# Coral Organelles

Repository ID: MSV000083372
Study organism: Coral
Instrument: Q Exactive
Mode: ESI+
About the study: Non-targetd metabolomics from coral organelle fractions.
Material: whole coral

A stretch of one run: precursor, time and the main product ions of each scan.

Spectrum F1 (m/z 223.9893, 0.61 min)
tall [over 50%] at m/z 128.019, 200.923, 218.934, 218.984.
medium [10 to 50%] at m/z 105.004, 130.017, 146.030, 165.920, 190.989.
short [up to 10%] at m/z 86.993, 100.024, 110.009, 111.009, 123.014, 129.020, 134.999, 148.028, 151.035, 153.009, 162.994, 182.958, 200.973.

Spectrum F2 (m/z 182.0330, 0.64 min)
tall [over 50%] at m/z 117.990, 136.001.
medium [10 to 50%] at m/z 159.017.
short [up to 10%] at m/z 80.948, 82.945, 99.980, 141.006.

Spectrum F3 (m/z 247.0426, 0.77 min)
tall [over 50%] at m/z 247.043.
medium [10 to 50%] at m/z 128.019, 200.923, 218.934, 223.940, 229.032.
short [up to 10%] at m/z 80.948, 82.945, 86.993, 98.984, 100.024, 105.003, 110.009, 118.087, 118.991, 130.017, 146.030, 148.027, 167.031, 169.011, 182.958, 199.989, 204.957, 209.956, 215.003, 223.906, 236.946, 241.950.

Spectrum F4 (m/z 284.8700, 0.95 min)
tall [over 50%] at m/z 164.921.
medium [10 to 50%] at m/z 152.057, 153.061.

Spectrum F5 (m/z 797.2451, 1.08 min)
tall [over 50%] at m/z 797.245.
medium [10 to 50%] at m/z 152.032, 263.064, 281.075, 303.095, 410.118.
short [up to 10%] at m/z 87.067, 106.956, 170.043, 173.143, 192.063, 219.073, 220.038, 288.960, 321.106, 396.367, 432.824.

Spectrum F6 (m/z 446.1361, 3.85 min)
tall [over 50%] at m/z 382.137, 446.135.
medium [10 to 50%] at m/z 223.069.
short [up to 10%] at m/z 222.062, 239.079, 355.113, 431.112.

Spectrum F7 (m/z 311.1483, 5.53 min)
tall [over 50%] at m/z 123.044, 191.107, 209.118, 219.102, 237.112, 251.128, 311.147.
medium [10 to 50%] at m/z 107.049, 107.086, 119.086, 125.023, 135.044, 139.039, 145.101, 149.060, 153.055, 169.101, 173.096, 175.075, 177.055, 187.112, 195.065, 197.096, 201.091, 205.050, 215.107, 219.068, 223.060, 223.133, 233.118, 237.076, 243.102, 261.113, 265.144, 279.123, 293.139.

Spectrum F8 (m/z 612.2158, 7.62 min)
tall [over 50%] at m/z 507.173.
medium [10 to 50%] at m/z 423.235, 525.184, 612.214.
short [up to 10%] at m/z 142.948, 198.974, 371.173, 475.142.

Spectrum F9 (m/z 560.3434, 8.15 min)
tall [over 50%] at m/z 104.107, 560.343.
medium [10 to 50%] at m/z 132.102.
short [up to 10%] at m/z 86.097.

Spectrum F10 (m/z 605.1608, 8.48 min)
tall [over 50%] at m/z 267.060, 325.066.
medium [10 to 50%] at m/z 123.042.
short [up to 10%] at m/z 175.054.

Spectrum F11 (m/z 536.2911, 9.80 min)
tall [over 50%] at m/z 104.107.
medium [10 to 50%] at m/z 132.102, 536.289.
short [up to 10%] at m/z 86.097, 178.107.

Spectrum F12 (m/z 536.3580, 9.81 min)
tall [over 50%] at m/z 104.107, 536.359.
medium [10 to 50%] at m/z 132.102.
short [up to 10%] at m/z 86.097, 178.107.
